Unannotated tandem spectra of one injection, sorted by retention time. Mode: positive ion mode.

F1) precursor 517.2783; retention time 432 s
mz,intensity
499.2648,100
353.1048,24
461.2533,20
500.3499,14
449.2937,14
481.3743,13
335.0819,8
443.1802,5
429.2686,4
457.3004,3
431.4285,3

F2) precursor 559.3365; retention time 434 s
mz,intensity
541.3901,100
540.4356,17
501.4353,13
523.3588,12
542.3257,10
491.3530,9
503.4080,8
439.3456,6
475.2703,6
531.3921,6
527.2601,5
355.0569,5
490.3399,5
419.2396,4

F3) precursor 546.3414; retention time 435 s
mz,intensity
501.2125,100
353.1772,73
483.3300,61
529.3829,12
335.1919,7
528.3615,7
337.1923,4
499.8553,4
189.0434,4
482.7049,4

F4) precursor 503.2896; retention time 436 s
mz,intensity
485.3097,100
486.3158,45
503.2903,19
467.2759,13
411.3322,9
447.3115,8
435.2554,8
429.3652,5
391.2536,4
457.3106,4
355.2856,4
417.2302,4
415.2784,3
475.2982,3

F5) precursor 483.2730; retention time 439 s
mz,intensity
335.1468,100
465.3126,21
171.0384,20
153.0247,15
133.0198,10
147.0435,10
301.1315,8
317.1377,5
319.1581,4
255.1488,4
447.3311,4
299.1679,3

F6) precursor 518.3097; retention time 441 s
mz,intensity
501.2687,100
500.4272,41
483.3169,22
353.1407,8
462.3822,5
482.2190,5
450.4180,5
290.2428,4
499.7541,3

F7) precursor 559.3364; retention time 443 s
mz,intensity
541.4147,100
540.6220,25
491.3726,16
523.4725,15
542.3782,14
501.3904,11
503.3759,10
445.2961,6
355.1304,5
487.4243,5
531.5141,5
457.3858,5
527.3979,5
515.4473,5

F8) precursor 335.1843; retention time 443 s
mz,intensity
147.0220,100
171.0131,96
153.0300,78
317.1638,67
111.0744,26
99.0397,25
165.1233,11
279.0714,11
299.1983,9
135.0096,9
123.0497,7
109.1315,7
85.0872,6
83.0484,5

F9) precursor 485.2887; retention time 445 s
mz,intensity
133.0537,100
467.3245,76
351.1389,50
335.1392,25
333.1349,19
147.0394,18
169.0201,17
466.4926,14
187.0156,12
123.0453,8
449.3082,8
303.1271,7
429.2897,7
153.0086,7

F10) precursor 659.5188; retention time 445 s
mz,intensity
641.4056,100
642.5648,49
495.3389,17
623.4094,13
601.3644,11
591.3149,8
581.4854,7
575.3016,6
603.4018,6
615.5457,5
481.2763,5
627.3892,5
599.5218,4
631.4544,4

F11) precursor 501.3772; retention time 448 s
mz,intensity
483.3963,100
409.3549,87
427.3372,44
353.3216,25
371.2060,4
484.1543,3

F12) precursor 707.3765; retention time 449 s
mz,intensity
689.5006,100
639.3697,84
688.6992,36
651.3799,26
594.4828,24
581.2802,23
583.3349,20
638.5455,18
567.3405,16
571.3212,13
671.5031,13
605.3784,12
690.5148,11
619.4090,10

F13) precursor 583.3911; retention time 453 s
mz,intensity
515.3346,100
565.3887,85
497.3692,33
514.5039,22
459.2914,18
564.4761,18
447.2686,15
547.3680,11
391.2026,8
441.2719,8
443.2931,8
513.3947,8
481.3422,7
527.3315,7

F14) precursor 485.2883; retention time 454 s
mz,intensity
133.0479,100
351.1562,53
333.1584,23
169.0268,18
467.2589,14
335.2053,14
147.0229,12
187.0418,8
279.0951,6
303.1839,6
285.1006,5
243.1098,5
151.0271,4
139.0083,4

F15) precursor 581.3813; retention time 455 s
mz,intensity
513.2622,100
563.3853,43
441.2802,31
495.3205,11
525.3238,10
457.2785,9
479.3441,8
445.3780,8
562.4037,6
545.3552,5
377.1476,5
373.2272,5
427.2804,5
497.3430,4

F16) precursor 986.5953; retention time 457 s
mz,intensity
968.5886,100
969.6125,47
950.6263,12
918.5031,12
954.6727,10
951.6649,7
928.6290,5
917.5592,5
924.6511,4
942.7756,4
915.4409,4
502.4517,4
919.6460,4
910.7349,4

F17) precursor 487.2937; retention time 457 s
mz,intensity
133.0409,100
134.0357,66
469.3120,41
468.3661,31
352.1897,31
353.1425,26
135.0126,17
335.1682,16
169.0097,16
147.0397,11
334.2038,11
351.2084,9
170.0139,8
337.1486,7

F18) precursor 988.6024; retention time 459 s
mz,intensity
662.2905,100
862.9565,88
634.1962,86
657.6945,82
375.9958,82
625.3588,81
333.1765,81
827.0449,81
391.3221,78
507.2327,77
300.2570,76
875.1537,76
273.3111,73
295.2686,72

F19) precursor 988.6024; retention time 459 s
mz,intensity
970.5887,100
971.5906,38
953.6270,15
746.6389,14
952.4927,13
920.5778,10
930.6518,9
956.6185,8
960.7168,8
745.6849,6
919.5953,6
915.9178,6
875.6289,6
768.7138,6

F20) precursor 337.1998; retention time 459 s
mz,intensity
133.0396,100
189.0088,99
149.0085,59
170.9957,52
319.1628,20
152.9905,12
301.2086,6
99.1132,5
111.0864,5
216.9260,5
320.3085,3
201.1250,3

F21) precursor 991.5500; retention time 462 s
mz,intensity
507.2696,100
362.8920,4
349.3332,4
175.9534,4
471.2187,4
428.2892,4
328.8199,4
105.1419,4
90.8587,4
440.4901,3
367.1747,3
180.1502,3
720.3974,3
91.9816,3

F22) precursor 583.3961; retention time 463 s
mz,intensity
515.3738,100
565.3939,56
523.2547,29
497.3632,27
459.2753,20
447.3034,10
547.4294,9
441.2495,9
564.5511,8
514.5119,7
443.2995,7
524.2985,7
375.2638,7
357.1719,7

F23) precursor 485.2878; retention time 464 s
mz,intensity
133.0329,100
351.1372,48
333.1261,17
169.0251,17
335.1810,11
147.0125,10
187.0625,7
467.2952,7
279.0852,5
303.1378,4
243.1898,4
138.9983,4
315.1019,4
123.0464,4

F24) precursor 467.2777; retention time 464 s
mz,intensity
133.0378,100
449.2040,22
333.1377,18
319.1523,18
147.0089,8
213.1335,6
279.0817,6
285.1579,5
231.0760,5
303.1775,4
281.1923,4

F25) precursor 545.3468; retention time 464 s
mz,intensity
527.4598,100
477.3793,20
526.4487,18
509.3779,17
489.4160,16
488.3739,14
486.3766,12
528.3889,9
517.4082,8
475.3472,8
443.2593,7
461.2884,7
501.4465,5
409.1916,5

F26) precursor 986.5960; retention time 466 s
mz,intensity
969.4882,100
968.6570,100
917.5563,52
347.3238,39
950.9285,32
789.8686,24
942.9568,23
585.6046,21
485.3546,19
540.5159,19
662.2508,18
775.7040,18
568.5202,17
333.3380,16

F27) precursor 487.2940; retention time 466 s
mz,intensity
133.0245,100
134.0106,60
353.1432,34
352.1516,25
469.3055,23
135.0267,17
335.1620,14
334.1402,12
169.0036,11
146.9738,11
170.0658,11
468.2676,10
337.2375,10
351.1542,8

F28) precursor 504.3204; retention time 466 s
mz,intensity
430.2596,100
487.2729,41
486.3420,25
356.1557,11
454.4662,7
436.3154,3

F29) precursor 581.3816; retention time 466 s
mz,intensity
513.2841,100
563.3787,44
441.2771,19
495.3437,14
457.2508,12
445.2944,11
525.2993,8
479.4114,8
545.3824,7
562.5243,6
509.3308,6
389.2319,6
497.3393,6
251.0619,5

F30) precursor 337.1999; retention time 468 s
mz,intensity
133.0608,100
189.0246,94
149.0478,62
171.0566,55
319.1770,16
153.0408,12
201.1219,4
111.0477,4
320.3346,3
217.0959,3

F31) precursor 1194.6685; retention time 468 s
mz,intensity
1176.7312,100
1150.8046,11
1162.8396,11
1172.7015,10
1126.6190,9
1164.3822,9
825.5058,8
1185.6093,8
1177.7830,7
1058.4410,7
1108.8809,7
1128.8912,7
1082.6383,7
661.4042,6

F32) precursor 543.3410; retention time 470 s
mz,intensity
486.4494,100
487.3450,54
525.2924,46
485.7461,19
475.2514,9
524.4401,7
335.3419,6
479.5746,5
413.3151,5
441.3512,5
459.5587,4
469.4126,4
508.4494,3
351.7763,3

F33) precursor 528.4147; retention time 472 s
mz,intensity
282.1375,100
283.1214,74
195.0433,62
281.1179,62
196.0321,52
197.1277,22
510.3145,21
359.1955,16
480.4168,13
360.2302,12
484.4925,8
151.1967,7
167.0848,6
149.1351,5

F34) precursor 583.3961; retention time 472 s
mz,intensity
515.3234,100
565.3960,61
459.2947,19
497.3733,19
523.2712,16
363.1949,16
307.1110,15
514.4851,14
447.2706,10
431.2108,10
375.2164,10
443.2947,9
547.3850,8
441.2599,8

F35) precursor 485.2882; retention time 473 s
mz,intensity
133.0163,100
351.1059,54
333.1223,23
169.0114,21
335.2055,11
147.0388,11
187.0208,8
467.2729,8
285.1006,6
303.1087,5
243.1004,5
279.0831,5
139.0876,4
151.0079,4

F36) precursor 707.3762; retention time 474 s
mz,intensity
639.3571,100
689.4934,58
651.3383,36
567.3016,36
605.3712,33
583.2919,28
581.3333,20
571.2978,18
688.7692,14
638.5220,13
594.4945,12
623.3470,12
619.3505,11
499.3129,11

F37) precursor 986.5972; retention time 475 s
mz,intensity
968.6120,100
969.6808,24
950.6783,11
954.6749,7
900.5333,6
917.5187,6
918.4151,6
951.6519,6
955.5058,5
928.6794,5
933.6917,5
942.1862,4
662.4291,4
474.5086,4

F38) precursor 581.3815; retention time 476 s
mz,intensity
513.2620,100
563.3949,50
441.3015,18
495.3065,18
457.2652,14
445.2303,13
525.3268,10
479.3386,8
545.4114,7
562.4783,7
389.1333,7
431.2589,6
497.3013,6
373.2171,5

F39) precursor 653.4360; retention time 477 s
mz,intensity
595.3690,100
635.3646,99
397.3344,30
585.4525,29
617.3618,19
506.3198,16
569.2897,14
577.4571,14
625.3231,14
597.4588,12
567.3851,9
199.1199,7
407.2270,7
551.4683,6

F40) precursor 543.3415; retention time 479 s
mz,intensity
525.3665,100
486.3577,23
487.3582,21
524.7292,21
475.3674,17
507.4304,15
485.2611,9
459.3022,8
526.3209,8
457.2413,7
474.4788,7
497.5073,7
455.2998,5
511.2143,5

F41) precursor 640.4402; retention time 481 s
mz,intensity
397.2481,100
595.4366,92
199.0948,28
584.2898,20
577.4406,12
622.4357,11
379.2036,10
539.4387,6
594.5139,6
583.2890,5
415.3181,5
341.2263,4
572.3932,4
181.1570,4

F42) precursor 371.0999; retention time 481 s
mz,intensity
266.9984,100
355.0690,91
285.0088,78
281.0504,12
149.0444,6
315.1582,5
299.0614,5
339.0377,4
147.0801,4
268.9774,3

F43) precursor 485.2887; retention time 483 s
mz,intensity
133.0234,100
351.1297,53
467.3405,25
333.1391,20
169.0160,18
147.0191,13
335.1584,11
186.9880,8
417.2357,6
279.0056,6
139.0098,6
285.0889,5
303.1281,5
243.0982,4

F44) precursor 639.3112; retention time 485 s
mz,intensity
583.2477,100
639.3101,27
582.2448,22
527.1854,21
526.1829,10
394.0885,4
395.0910,3

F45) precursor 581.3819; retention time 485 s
mz,intensity
525.1797,100
393.0857,30
337.0231,14
469.1173,13
389.1953,9
457.2581,5
513.3209,4
373.2006,4
526.1828,4

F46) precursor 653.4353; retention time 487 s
mz,intensity
635.4481,100
595.4479,32
585.4471,29
617.5267,19
567.5334,14
625.3462,14
597.4135,13
506.4387,12
636.5060,11
529.3853,10
569.2961,9
583.5201,9
361.2969,9
291.3383,7

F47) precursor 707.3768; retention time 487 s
mz,intensity
639.3098,100
689.4844,50
605.3537,26
651.3573,24
567.3530,19
619.4031,17
571.2741,17
583.2729,17
581.3644,15
623.3878,10
688.6663,9
637.3782,8
555.3764,7
499.2503,7

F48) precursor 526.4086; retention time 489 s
mz,intensity
470.1466,100
281.0897,62
195.0514,36
509.4088,29
469.1306,22
508.3883,17
358.2018,9
471.2330,7
167.0628,5
482.5209,5
478.4324,3

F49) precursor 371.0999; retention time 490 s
mz,intensity
266.9981,100
355.0687,86
285.0085,72
281.0502,12
149.0442,5
299.0613,4
247.0950,4
339.0366,3

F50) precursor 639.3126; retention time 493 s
mz,intensity
583.2477,100
527.1853,34
582.2445,22
526.1826,15
639.3105,15
394.0887,7
395.0912,7
293.1381,5
393.0855,4
279.1218,4
338.0259,3

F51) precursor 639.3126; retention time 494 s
mz,intensity
583.3127,100
582.3470,23
571.3227,12
621.4332,9
581.4981,7
555.2870,6
499.2311,3
569.3220,3

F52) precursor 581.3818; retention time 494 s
mz,intensity
525.1794,100
393.0855,52
337.0229,34
469.1170,23
389.1948,11
307.1534,7
239.0464,6
147.1165,6
291.1583,6
309.1323,5
289.1426,5
513.3207,5
373.1998,5
355.1902,4

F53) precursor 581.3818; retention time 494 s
mz,intensity
525.2151,100
513.4063,30
563.3979,15
526.2201,6
457.2903,5
441.3788,4
495.3902,4
469.1722,3

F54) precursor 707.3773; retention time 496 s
mz,intensity
639.2514,100
689.4361,33
605.3074,20
651.3679,17
619.3365,16
571.2894,14
583.2374,13
567.2446,12
581.2674,9
555.3873,7
623.3284,6
621.4632,5
594.4715,5
499.2475,5

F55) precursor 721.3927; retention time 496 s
mz,intensity
653.2914,100
703.5026,62
581.3514,47
619.3607,40
665.3224,32
597.3346,24
637.3113,21
702.7082,17
585.3015,17
513.1930,12
569.2860,8
635.3869,7
663.3966,7
685.5113,6

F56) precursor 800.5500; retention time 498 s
mz,intensity
782.5446,100
712.5229,41
732.4404,24
764.6401,12
550.4344,11
783.5106,8
638.5023,6
731.5233,6
664.4115,6
676.4528,5
744.3716,5
742.5421,5
768.6056,5
765.5786,4

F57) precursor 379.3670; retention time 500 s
mz,intensity
379.3629,100
361.2492,33
287.2267,3
323.2394,2
307.0872,2
343.3452,2
320.2485,2
362.2865,2
239.2468,2
319.3694,2
309.1635,1
308.2792,1
351.3879,1
333.4088,1

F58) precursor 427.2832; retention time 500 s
mz,intensity
303.0862,100
409.2449,58
359.1883,26
371.1803,19
357.1304,11
391.3409,6
381.3104,4

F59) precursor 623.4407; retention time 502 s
mz,intensity
565.3317,100
547.3322,44
605.4193,32
555.3406,9
479.3325,4
587.3777,4
566.0773,3
567.3948,3

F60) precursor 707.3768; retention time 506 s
mz,intensity
639.2812,100
689.4637,43
605.3352,22
651.3495,21
619.3488,20
571.2920,18
583.3004,15
567.2832,14
581.3327,9
688.6358,9
623.3652,8
594.5357,7
499.2371,7
555.2742,7

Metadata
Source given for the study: soil microbial community
Acquired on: LTQ Orbitrap Velos Pro
Material: arid grassland soil
Treatment: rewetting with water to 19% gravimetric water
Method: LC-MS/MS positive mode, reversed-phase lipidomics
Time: 30 min after wet-up
Dataset: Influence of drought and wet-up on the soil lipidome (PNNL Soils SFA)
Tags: soil lipidomics, drought, wet-up
